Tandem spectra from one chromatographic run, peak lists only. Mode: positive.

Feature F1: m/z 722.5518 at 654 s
722.5511 = 100 / 666.4800 = 39 / 542.4943 = 31 / 184.0705 = 23 / 146.9815 = 22 / 578.5252 = 21 / 120.9683 = 17 / 274.1807 = 17 / 580.5405 = 16 / 542.4127 = 16 / 243.7651 = 15 / 720.5728 = 14 / 579.5388 = 14 / 123.1205 = 13 / 144.0799 = 13 / 145.9927 = 13 / 481.2556 = 12 / 481.5122 = 12 / 667.4951 = 11 / 341.2701 = 11 / 97.1021 = 11 / 206.0536 = 11 / 243.2781 = 11 / 650.5919 = 11 / 287.2220 = 10 / 355.9521 = 10 / 541.2606 = 10 / 625.5085 = 10 / 480.5051 = 10 / 627.5620 = 10 / 717.9735 = 10 / 298.0213 = 10 / 358.3527 = 9 / 542.2831 = 9 / 679.4822 = 9 / 543.4886 = 9

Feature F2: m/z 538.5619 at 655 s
536.6114 = 100 / 282.2798 = 96 / 281.2949 = 35 / 282.3162 = 33 / 264.2675 = 28 / 284.2872 = 25 / 299.3049 = 19 / 536.4804 = 16 / 495.4081 = 16 / 536.4478 = 16 / 251.8225 = 15 / 98.9838 = 15 / 323.1380 = 15 / 430.3226 = 15 / 430.9537 = 15 / 242.1705 = 14 / 409.1990 = 14 / 265.2781 = 13 / 480.5095 = 13 / 90.9747 = 13 / 125.0825 = 13 / 361.3128 = 13 / 535.3801 = 13 / 283.2833 = 12 / 443.3766 = 12 / 536.5239 = 12 / 111.1159 = 12 / 133.0903 = 12 / 220.9608 = 12 / 380.8675 = 12 / 464.5135 = 12 / 535.5135 = 12 / 233.0265 = 12 / 471.3392 = 12 / 150.8628 = 11 / 408.4434 = 11

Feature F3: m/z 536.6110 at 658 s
282.2782 = 100 / 536.6075 = 70 / 299.3038 = 36 / 283.2843 = 20 / 437.1788 = 14 / 492.5569 = 12 / 109.1004 = 10 / 268.3011 = 10 / 399.3632 = 9 / 162.9981 = 8 / 124.0890 = 8 / 226.2730 = 8 / 106.9502 = 8 / 199.1838 = 8 / 271.3280 = 8 / 324.2899 = 8 / 452.5022 = 7 / 85.1003 = 7 / 88.0821 = 7 / 165.1599 = 7 / 499.2787 = 7 / 189.1081 = 7 / 451.4246 = 7 / 534.5863 = 7 / 100.0727 = 7 / 256.2616 = 7 / 482.5208 = 7 / 140.1063 = 7 / 224.1133 = 7 / 281.2975 = 7 / 162.9702 = 7 / 295.1699 = 7 / 303.8494 = 7 / 376.1110 = 7 / 533.5377 = 7 / 286.3167 = 6

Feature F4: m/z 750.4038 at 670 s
709.3807 = 100 / 710.3776 = 38 / 711.3777 = 31 / 184.0730 = 19 / 713.3835 = 13 / 615.4892 = 12 / 458.7678 = 11 / 630.3622 = 11 / 746.5825 = 10 / 748.6322 = 10 / 240.9638 = 10 / 184.9697 = 9 / 124.9977 = 9 / 186.0744 = 9 / 95.0812 = 9 / 184.1116 = 9 / 607.5494 = 9 / 653.5191 = 9 / 747.5850 = 9 / 316.2950 = 9 / 218.9232 = 8 / 233.1807 = 8 / 385.2746 = 8 / 616.5590 = 8 / 693.4958 = 8 / 135.0164 = 8 / 419.2312 = 8 / 708.5801 = 8 / 120.0885 = 8 / 295.2952 = 8 / 502.7698 = 8 / 547.3810 = 8 / 748.5965 = 8 / 98.9856 = 8 / 568.4528 = 8 / 605.5471 = 8

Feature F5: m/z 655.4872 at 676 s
655.4902 = 100 / 317.2126 = 19 / 373.2255 = 19 / 208.1279 = 17 / 264.2563 = 16 / 469.0151 = 15 / 160.0348 = 14 / 255.1301 = 14 / 77.0412 = 14 / 282.3215 = 14 / 293.2538 = 13 / 653.5726 = 13 / 174.0138 = 12 / 261.1633 = 12 / 653.5117 = 12 / 177.0995 = 12 / 307.2583 = 12 / 200.0743 = 11 / 559.7867 = 11 / 560.3748 = 11 / 517.3804 = 11 / 187.1451 = 11 / 314.2809 = 11 / 518.0408 = 11 / 204.0500 = 11 / 397.3004 = 11 / 519.1318 = 11 / 539.2931 = 11 / 277.2111 = 10 / 450.9731 = 10 / 509.4217 = 10 / 600.5265 = 10 / 252.2616 = 10 / 158.9653 = 10 / 339.2821 = 10 / 357.2440 = 10

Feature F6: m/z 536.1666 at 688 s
299.0618 = 100 / 149.0436 = 41 / 415.0389 = 37 / 300.0692 = 31 / 299.3047 = 29 / 281.0501 = 26 / 359.0213 = 25 / 223.0636 = 22 / 417.0443 = 22 / 224.0693 = 20 / 282.2806 = 19 / 263.2544 = 17 / 262.2503 = 16 / 518.4874 = 16 / 254.2859 = 15 / 281.2940 = 15 / 282.3125 = 15 / 167.0567 = 13 / 239.0912 = 12 / 176.0633 = 12 / 534.5597 = 12 / 283.0540 = 12 / 435.0436 = 12 / 297.8131 = 11 / 176.0354 = 11 / 310.2805 = 11 / 268.2986 = 11 / 450.9867 = 11 / 250.2549 = 10 / 268.8883 = 10 / 328.8566 = 10 / 253.9287 = 10 / 166.1249 = 10 / 269.9912 = 10 / 165.0786 = 10 / 335.9637 = 10

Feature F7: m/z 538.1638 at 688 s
536.6102 = 100 / 299.0632 = 99 / 282.2786 = 78 / 149.0439 = 45 / 281.0502 = 43 / 167.0570 = 39 / 299.3033 = 30 / 536.4777 = 26 / 264.2677 = 25 / 415.0359 = 25 / 147.0648 = 24 / 239.0978 = 22 / 281.2971 = 21 / 344.9646 = 21 / 254.2868 = 20 / 301.0562 = 20 / 120.1263 = 19 / 329.9967 = 19 / 225.0426 = 18 / 416.0352 = 18 / 168.0600 = 17 / 283.2876 = 17 / 300.0677 = 17 / 371.1516 = 16 / 520.5225 = 16 / 262.2549 = 16 / 430.4025 = 15 / 535.4281 = 15 / 133.9453 = 15 / 161.1385 = 15 / 465.2525 = 15 / 46.9149 = 15 / 250.2515 = 15 / 322.3428 = 15 / 255.2926 = 14 / 301.0880 = 14

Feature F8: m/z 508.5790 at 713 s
508.5846 = 100 / 254.2859 = 29 / 256.2584 = 26 / 133.0928 = 17 / 286.3067 = 16 / 469.3798 = 16 / 85.1021 = 16 / 144.1063 = 15 / 240.2648 = 15 / 506.7735 = 14 / 156.8122 = 14 / 250.2482 = 14 / 296.2981 = 13 / 325.3290 = 13 / 369.3835 = 13 / 242.2471 = 13 / 270.3108 = 13 / 287.1617 = 12 / 414.2739 = 12 / 322.3599 = 12 / 464.5222 = 12 / 434.2537 = 11 / 334.7944 = 11 / 421.3439 = 11 / 447.3541 = 10 / 282.3148 = 10 / 465.3963 = 10 / 492.5173 = 10 / 450.1671 = 10 / 506.5318 = 10 / 284.2922 = 9 / 135.1186 = 9 / 265.2946 = 9 / 506.3037 = 9 / 264.2305 = 8 / 467.4192 = 8

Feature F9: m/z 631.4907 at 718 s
631.4952 = 100 / 319.2232 = 17 / 629.5599 = 15 / 342.3073 = 14 / 247.1761 = 14 / 361.3363 = 14 / 111.1182 = 13 / 223.0554 = 13 / 511.7534 = 13 / 176.9859 = 13 / 179.1478 = 12 / 319.2697 = 12 / 629.1930 = 11 / 207.1714 = 11 / 226.9466 = 11 / 512.9142 = 11 / 356.2906 = 11 / 135.1210 = 10 / 353.2616 = 10 / 373.3026 = 10 / 361.2419 = 10 / 621.4236 = 10 / 483.1942 = 10 / 494.5823 = 10 / 629.6418 = 9 / 298.2692 = 9 / 387.2025 = 9 / 207.0941 = 9 / 321.2369 = 9 / 343.1611 = 9 / 560.1776 = 9 / 589.3317 = 9 / 575.4917 = 9 / 133.1021 = 9 / 221.2185 = 9 / 296.1513 = 9

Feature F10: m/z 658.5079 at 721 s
658.5069 = 100 / 602.5178 = 26 / 401.2747 = 24 / 252.2636 = 21 / 154.1247 = 21 / 547.3948 = 20 / 613.5711 = 20 / 195.1775 = 20 / 544.5475 = 19 / 374.2345 = 18 / 403.2762 = 18 / 265.2740 = 18 / 341.2544 = 18 / 304.1844 = 17 / 319.2195 = 17 / 471.2845 = 16 / 588.5133 = 16 / 317.2108 = 16 / 642.5884 = 16 / 321.2459 = 15 / 655.6804 = 15 / 315.2952 = 15 / 377.2624 = 14 / 420.8770 = 13 / 341.3095 = 13 / 463.2877 = 13 / 617.1067 = 13 / 655.3394 = 13 / 264.2681 = 13 / 315.1928 = 13 / 465.3951 = 13 / 563.5625 = 13 / 361.3231 = 12 / 518.3869 = 12 / 570.5588 = 12 / 511.1572 = 12

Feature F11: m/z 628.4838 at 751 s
560.5023 = 100 / 561.5052 = 26 / 626.6514 = 12 / 403.3973 = 9 / 51.9274 = 9 / 562.5145 = 9 / 313.3051 = 8 / 560.5915 = 8 / 433.0446 = 7 / 557.7703 = 7 / 575.5018 = 7 / 293.1514 = 7 / 112.0840 = 7 / 443.4019 = 7 / 226.9533 = 6 / 324.0070 = 6 / 561.3110 = 6 / 211.1411 = 6 / 232.0717 = 6 / 626.6165 = 6 / 247.1412 = 6 / 265.2070 = 6 / 300.9904 = 6 / 259.9661 = 6 / 313.9036 = 6 / 370.2395 = 5 / 430.4341 = 5 / 243.0489 = 5 / 360.3048 = 5 / 281.1133 = 5 / 561.5719 = 5 / 568.5967 = 5 / 233.0281 = 5 / 304.1543 = 5 / 578.5227 = 5 / 255.1299 = 5

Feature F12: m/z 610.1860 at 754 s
355.0711 = 100 / 356.0747 = 59 / 239.0971 = 50 / 299.0616 = 41 / 285.0114 = 35 / 357.0679 = 30 / 167.0541 = 24 / 240.0950 = 22 / 222.0840 = 19 / 415.0353 = 18 / 286.0104 = 18 / 281.0524 = 16 / 221.0854 = 16 / 268.9852 = 16 / 225.0405 = 14 / 400.9854 = 14 / 267.0009 = 13 / 300.0646 = 13 / 418.9977 = 12 / 223.0789 = 11 / 344.9734 = 10 / 301.0583 = 9 / 327.9632 = 9 / 287.0068 = 9 / 420.9939 = 8 / 402.9799 = 8 / 358.0716 = 8 / 149.0460 = 7 / 285.0776 = 7 / 147.0649 = 6 / 607.5724 = 6 / 282.0530 = 6 / 373.0856 = 6 / 208.0356 = 6 / 150.0467 = 6 / 242.1084 = 6

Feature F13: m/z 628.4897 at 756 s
560.5010 = 100 / 561.5027 = 44 / 562.5110 = 13 / 561.3450 = 5 / 563.5117 = 4 / 124.0910 = 3 / 334.0894 = 3 / 357.2743 = 3 / 464.5060 = 3 / 139.1223 = 3 / 313.2711 = 3 / 95.0855 = 3 / 230.9832 = 3 / 558.5931 = 3 / 337.2689 = 2 / 562.6173 = 2 / 134.8346 = 2 / 171.1012 = 2 / 559.3874 = 2 / 282.2897 = 2 / 288.2443 = 2 / 340.2984 = 2 / 261.1313 = 2 / 190.0225 = 2 / 237.1110 = 2 / 535.2985 = 2 / 563.3767 = 2 / 199.1392 = 2 / 218.9213 = 2 / 263.2944 = 2 / 564.7931 = 2 / 612.6162 = 2 / 173.0203 = 2 / 355.2862 = 2 / 626.6755 = 2 / 138.0062 = 2

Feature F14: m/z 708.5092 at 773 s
663.4484 = 100 / 495.2651 = 72 / 664.4542 = 71 / 551.3278 = 68 / 607.3924 = 54 / 184.0709 = 44 / 552.3231 = 29 / 608.3860 = 29 / 685.4288 = 23 / 704.5651 = 23 / 576.5082 = 19 / 609.4036 = 19 / 277.1739 = 17 / 187.1473 = 17 / 134.9750 = 16 / 323.1303 = 16 / 397.1883 = 16 / 203.1304 = 16 / 560.4943 = 15 / 686.4281 = 15 / 283.2566 = 15 / 490.0242 = 15 / 661.5225 = 15 / 205.1270 = 15 / 515.3687 = 15 / 532.4947 = 14 / 705.5363 = 14 / 496.2839 = 14 / 504.4923 = 14 / 176.0655 = 14 / 438.8169 = 14 / 687.4488 = 14 / 424.9246 = 14 / 685.5082 = 14 / 553.6127 = 13 / 575.5051 = 13

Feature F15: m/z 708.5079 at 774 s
607.3899 = 100 / 551.3289 = 91 / 663.4477 = 76 / 664.4561 = 65 / 608.4010 = 46 / 552.3368 = 40 / 495.2673 = 38 / 184.0706 = 37 / 496.2665 = 36 / 640.4990 = 35 / 708.5051 = 22 / 53.9770 = 17 / 134.0160 = 16 / 265.0610 = 16 / 439.2013 = 16 / 120.9792 = 14 / 467.5385 = 13 / 185.0728 = 13 / 205.1955 = 13 / 608.8006 = 13 / 332.0097 = 12 / 362.9997 = 12 / 163.0004 = 12 / 496.3622 = 12 / 326.2791 = 12 / 569.1602 = 12 / 643.5375 = 12 / 363.2838 = 12 / 300.7866 = 11 / 304.1643 = 11 / 426.9229 = 11 / 705.7004 = 11 / 225.2183 = 11 / 599.0743 = 11 / 609.3849 = 11 / 665.4797 = 11

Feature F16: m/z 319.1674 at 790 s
319.1666 = 100 / 213.1138 = 28 / 237.1119 = 20 / 238.1143 = 19 / 102.1237 = 12 / 239.7789 = 12 / 203.1004 = 11 / 301.1743 = 11 / 184.8838 = 11 / 222.0860 = 11 / 131.0531 = 11 / 261.1125 = 10 / 260.0984 = 10 / 278.1463 = 10 / 217.1400 = 10 / 278.1758 = 10 / 198.0834 = 10 / 250.1072 = 10 / 206.0602 = 9 / 261.1639 = 9 / 179.1454 = 9 / 175.1056 = 9 / 189.1388 = 9 / 264.1310 = 9 / 229.0782 = 8 / 235.1084 = 8 / 252.1296 = 8 / 233.1033 = 8 / 279.1381 = 8 / 316.2158 = 8 / 215.1118 = 8 / 236.1101 = 8 / 200.1057 = 8 / 212.0958 = 8 / 302.1341 = 8 / 143.0610 = 7

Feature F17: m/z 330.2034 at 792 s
124.0861 = 100 / 148.0874 = 66 / 165.1131 = 53 / 230.1390 = 35 / 207.1249 = 26 / 240.2673 = 20 / 83.0624 = 16 / 166.1174 = 15 / 185.1083 = 15 / 186.1185 = 15 / 125.0726 = 14 / 150.0806 = 14 / 123.0853 = 13 / 188.1236 = 13 / 149.0703 = 12 / 133.0744 = 12 / 142.8158 = 12 / 144.0800 = 12 / 161.1053 = 12 / 171.0178 = 12 / 190.0880 = 12 / 208.1336 = 12 / 94.0628 = 12 / 115.0733 = 12 / 149.0882 = 12 / 84.0418 = 11 / 125.9869 = 11 / 214.1124 = 11 / 241.1005 = 11 / 176.0771 = 11 / 81.0421 = 10 / 258.1809 = 10 / 126.0695 = 10 / 182.8972 = 10 / 107.0602 = 10 / 145.0792 = 10

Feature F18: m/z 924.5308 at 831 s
922.0093 = 100 / 923.0141 = 39 / 777.0519 = 7 / 817.4384 = 7 / 819.5824 = 7 / 922.2129 = 7 / 922.8384 = 7 / 711.8838 = 7 / 758.6378 = 6 / 841.1890 = 6 / 801.7988 = 6 / 920.9673 = 6 / 715.6013 = 6 / 773.8136 = 6 / 836.8935 = 6 / 793.6581 = 6 / 300.9839 = 5 / 922.5787 = 5 / 709.9969 = 5 / 669.0311 = 5 / 842.5328 = 5 / 875.6194 = 5 / 772.8572 = 5 / 825.1119 = 5 / 910.6204 = 5 / 921.5187 = 5 / 789.7373 = 5 / 789.9943 = 5 / 834.8130 = 5 / 757.7018 = 4 / 842.5732 = 4 / 843.5602 = 4 / 922.9410 = 4 / 852.1499 = 4 / 917.5740 = 4 / 843.7681 = 4

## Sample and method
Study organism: Homo sapiens
Instrument: maXis
Preparation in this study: Sputum-derived communities cultured in tubes, sectioned by depth, extracted with solvent; LC-MS/MS on a Bruker maXis.
Study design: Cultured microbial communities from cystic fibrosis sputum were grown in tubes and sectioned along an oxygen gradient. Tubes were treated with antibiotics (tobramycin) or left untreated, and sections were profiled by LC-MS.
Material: sputum culture section
Treatment: untreated
Title: 3D WinCF Tubes
MassIVE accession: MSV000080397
